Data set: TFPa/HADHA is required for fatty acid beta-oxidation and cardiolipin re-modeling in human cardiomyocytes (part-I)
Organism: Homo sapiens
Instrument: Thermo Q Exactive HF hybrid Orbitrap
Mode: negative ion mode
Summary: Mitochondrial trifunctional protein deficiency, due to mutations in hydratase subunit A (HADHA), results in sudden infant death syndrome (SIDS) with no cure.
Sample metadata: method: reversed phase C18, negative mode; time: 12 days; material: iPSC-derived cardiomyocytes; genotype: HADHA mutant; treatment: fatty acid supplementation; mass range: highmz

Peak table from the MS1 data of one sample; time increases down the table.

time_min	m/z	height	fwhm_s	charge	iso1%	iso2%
8.46	1616.933	7.3e4	3	-	-	-
8.46	1520.507	6.3e4	1	-	-	-
8.46	1460.956	5.7e4	4	-	-	-
8.46	1533.926	6.9e4	3	-	-	-
8.47	1533.967	1.0e5	2	-	-	-
8.47	1519.432	6.8e4	1	-	-	-
8.47	1434.961	1.4e5	3	1	112	-
8.47	1552.919	1.1e5	4	-	-	-
8.47	1621.956	8.8e4	4	-	-	-
8.48	1449.644	1.4e5	4	-	-	-
8.48	1479.448	9.6e4	1	-	-	-
8.48	1567.930	5.0e4	3	-	-	-
8.48	1461.471	1.1e5	3	-	-	-
8.48	1406.919	5.7e4	2	-	-	-
8.49	1534.948	1.9e5	4	-	-	-
8.49	1629.945	1.2e5	9	-	-	-
8.49	1386.228	1.1e5	1	-	-	-
8.49	1450.316	1.6e5	5	1	89	-
8.49	1461.969	1.3e5	5	-	-	-
8.49	1524.906	9.9e4	2	-	-	-
8.49	1520.387	9.6e4	1	-	-	-
8.49	1453.883	5.7e4	2	-	-	-
8.51	1452.777	1.1e5	5	-	-	-
8.51	1392.903	7.8e4	3	-	-	-
8.51	1519.303	7.4e4	1	-	-	-
8.51	1483.458	1.3e5	2	-	-	-
8.51	1456.995	1.3e5	4	-	-	-
8.51	1630.954	1.2e5	5	-	-	-
8.51	1569.935	1.1e5	3	-	-	-
8.51	1536.956	8.7e4	5	-	-	-
8.51	1407.928	8.3e4	4	-	-	-
8.51	1490.947	8.2e4	5	-	-	-
8.52	1482.961	1.6e5	4	-	-	-
8.52	1532.970	9.8e4	2	1	77	-
8.52	1533.919	7.7e4	1	-	-	-
8.52	1535.965	1.9e5	9	-	-	-
8.52	1489.934	1.1e5	7	-	-	-
8.52	1472.462	1.1e5	1	-	-	-
8.52	1575.963	1.0e5	2	-	-	-
8.52	1481.968	9.7e4	2	-	-	-
8.52	1622.955	9.6e4	5	-	-	-
8.52	1385.949	8.2e4	4	1	114	-
8.53	1615.946	9.6e4	1	-	-	-
8.53	1371.931	6.5e4	5	-	-	-
8.54	1636.963	1.1e5	5	-	-	-
8.54	1491.951	6.7e4	2	-	-	-
8.54	1393.911	3.5e4	1	-	-	-
8.54	1562.964	3.8e4	2	-	-	-
8.55	1572.898	4.2e4	5	-	-	-
8.55	1485.972	3.7e4	2	-	-	-
8.55	1597.978	6.3e4	2	-	-	-
8.55	1414.979	5.0e4	3	-	-	-
8.56	1591.939	5.7e4	2	-	-	-
8.56	1611.926	5.2e4	3	1	123	-
8.56	1571.899	4.5e4	2	-	-	-
8.56	1485.473	4.2e4	3	-	-	-
8.56	1222.909	3.4e4	2	-	-	-
8.56	1493.940	1.8e5	4	1	101	-
8.56	1661.988	1.5e5	5	1	103	56
8.56	1635.961	1.4e5	4	-	-	-
8.56	1576.933	1.2e5	3	1	78	54
8.56	1641.945	8.2e4	2	1	83	-
8.56	1595.948	6.8e4	6	1	90	-
8.56	1419.929	6.7e4	1	-	-	-
8.56	1483.967	6.3e4	1	-	-	-
8.56	1537.974	6.0e4	2	1	72	-
8.56	1495.470	6.0e4	2	1	78	-
8.57	1565.962	2.0e5	5	1	86	-
8.57	1560.970	1.8e5	5	1	84	-
8.57	1513.947	1.5e5	4	1	84	55
8.57	1655.967	1.3e5	3	1	82	68
8.57	1621.957	1.3e5	4	-	-	-
8.57	1647.967	9.4e4	5	1	92	65
8.57	1602.970	8.4e4	6	-	-	-
8.57	1476.278	7.2e4	4	-	-	-
8.57	1616.925	7.2e4	3	-	-	-
8.57	1475.714	7.2e4	2	2	278	-
8.57	1613.904	5.9e4	2	1	107	-
8.57	1568.968	5.7e4	3	-	-	-
8.57	1593.936	5.5e4	3	-	-	-
8.57	1436.965	4.7e4	3	-	-	-
8.57	1637.945	9.7e4	5	1	103	83
8.57	1664.964	7.8e4	6	-	-	-
8.57	1666.961	5.3e4	2	-	-	-
8.57	1372.934	4.9e4	5	-	-	-
8.58	1624.000	4.8e4	4	1	114	-
8.58	1634.942	3.1e4	2	-	-	-
8.59	1478.175	5.4e4	3	-	-	-
8.59	1613.917	3.7e4	1	-	-	-
8.59	1653.926	2.5e4	2	-	-	-
8.59	1643.946	3.3e4	4	-	-	-
8.59	1519.956	1.8e5	6	1	93	-
8.59	1567.972	1.0e5	6	-	-	-
8.59	1562.974	8.3e4	5	1	39	-
8.59	1665.965	6.1e4	4	-	-	-
8.59	1603.967	5.7e4	4	-	-	-
8.59	1679.956	4.9e4	6	1	64	-
8.59	1604.948	4.3e4	7	-	-	-
8.59	1598.913	4.1e4	5	1	67	-
8.59	1677.955	4.0e4	3	-	-	-
8.59	1552.021	4.0e4	2	-	-	-
8.59	1592.927	3.9e4	3	-	-	-
8.59	1730.979	3.7e4	2	-	-	-
8.59	1617.920	3.6e4	7	-	-	-
8.59	1498.200	3.5e4	3	-	-	-
8.59	1605.974	3.3e4	1	-	-	-
8.59	1720.942	3.1e4	4	1	94	-
8.59	1381.955	2.5e4	4	-	-	-
8.61	1597.902	4.1e4	2	-	-	-
8.61	1458.988	1.8e5	5	-	-	-
8.61	1584.958	1.2e5	9	-	-	-
8.61	1601.963	8.5e4	6	-	-	-
8.61	1640.929	7.4e4	5	-	-	-
8.61	1616.902	4.6e4	4	-	-	-
8.61	1685.962	3.2e4	2	-	-	-
8.61	1723.942	2.8e4	5	1	59	-
8.61	1715.941	2.5e4	3	-	-	-
8.61	1587.961	2.5e4	1	-	-	-
8.61	1570.948	2.3e4	3	-	-	-
8.62	1660.947	3.2e4	4	-	-	-
8.62	1697.915	3.1e4	3	-	-	-
8.62	1729.975	2.9e4	4	-	-	-
8.62	1460.965	1.7e5	7	-	-	-
8.62	1683.964	4.1e4	2	1	54	-
8.62	1611.921	2.7e4	2	-	-	-
8.62	1743.983	2.4e4	3	-	-	-
8.62	1618.942	2.3e4	2	-	-	-
8.62	1686.950	2.3e4	7	-	-	-
8.63	1349.938	3.0e4	3	-	-	-
8.63	1669.942	2.6e4	3	1	88	-
8.63	1737.962	2.3e4	2	-	-	-
8.63	1543.951	2.3e4	5	-	-	-
8.63	1561.371	4.3e4	4	-	-	-
8.63	1537.352	4.2e4	3	1	70	51
8.63	1543.380	4.1e4	3	1	117	-
8.63	1564.370	3.4e4	4	-	-	-
8.63	1369.915	2.7e4	3	1	72	-
8.64	1546.381	5.0e4	3	1	64	40
8.64	1634.934	2.1e4	2	-	-	-
8.64	1533.353	2.4e4	3	1	120	-
8.65	1544.946	2.3e4	5	-	-	-
8.65	1703.956	2.3e4	5	-	-	-
8.65	1347.932	6.7e4	6	1	82	-
8.65	1562.371	5.7e4	4	1	85	-
8.65	1545.384	5.2e4	4	-	-	-
8.65	1535.353	5.1e4	3	1	87	-
8.65	1548.980	4.7e4	5	-	-	-
8.65	1560.373	3.4e4	3	-	-	-
8.65	1488.998	2.5e4	3	-	-	-
8.66	1395.930	1.4e5	6	-	-	-
8.66	1430.955	3.0e4	3	-	-	-
8.67	1485.977	1.0e5	5	1	99	-
8.68	1407.972	1.4e5	5	1	77	42
8.68	1396.934	1.2e5	6	-	-	-
8.68	1434.989	1.1e5	5	-	-	-
8.68	1376.958	6.1e4	6	-	-	-
8.68	1667.946	4.1e4	4	-	-	-
8.68	1502.236	3.6e4	3	1	98	-
8.68	1456.975	3.1e4	4	-	-	-
8.68	1674.987	2.9e4	5	1	65	-
8.68	1704.963	2.2e4	1	-	-	-
8.68	1606.002	1.5e5	5	1	111	-
8.68	1586.978	7.5e4	4	1	59	-
8.68	1600.988	6.4e4	5	-	-	-
8.68	1623.933	2.4e4	2	1	95	-
8.69	1608.978	1.1e5	5	1	93	40
8.69	1688.007	4.8e4	4	1	105	52
8.69	1604.928	2.9e4	5	-	-	-
8.69	1375.956	1.7e5	6	-	-	-
8.69	1545.976	7.1e4	4	1	85	-
8.69	1479.904	6.3e4	4	1	100	81
8.69	1591.986	5.2e4	4	1	102	54
8.69	1443.930	5.2e4	5	-	-	-
8.69	1627.979	4.0e4	5	-	-	-
8.69	1297.889	2.7e4	5	-	-	-
8.69	1585.960	6.8e4	6	-	-	-
8.69	1487.991	6.7e4	5	1	29	-
8.69	1663.959	4.9e4	3	-	-	-
8.69	1681.982	4.4e4	3	1	79	-
8.69	1673.980	3.1e4	5	-	-	-
8.69	1501.785	3.1e4	5	-	-	-
8.70	1668.941	2.7e4	6	-	-	-
8.71	1484.935	3.6e4	4	-	-	-
8.71	1599.981	7.5e4	5	-	-	-
8.71	1444.935	5.1e4	5	-	-	-
8.71	1552.020	2.9e4	2	-	-	-
8.71	1222.914	2.6e4	3	-	-	-
8.72	1566.980	4.0e4	2	-	-	-
8.72	1630.940	3.3e4	4	-	-	-
8.72	1644.935	3.0e4	1	-	-	-
8.72	1563.881	2.3e4	4	1	108	-
8.72	1614.967	2.7e4	2	-	-	-
8.73	1587.919	4.1e4	1	1	99	99
8.73	1546.958	3.7e4	1	-	-	-
8.73	1296.885	3.1e4	5	-	-	-
8.73	1469.943	1.6e5	5	-	-	-
8.73	1515.947	1.4e5	4	1	80	-
8.73	1510.952	1.1e5	4	1	82	-
8.73	1551.016	1.0e5	2	-	-	-
8.73	1612.973	8.3e4	6	1	65	-
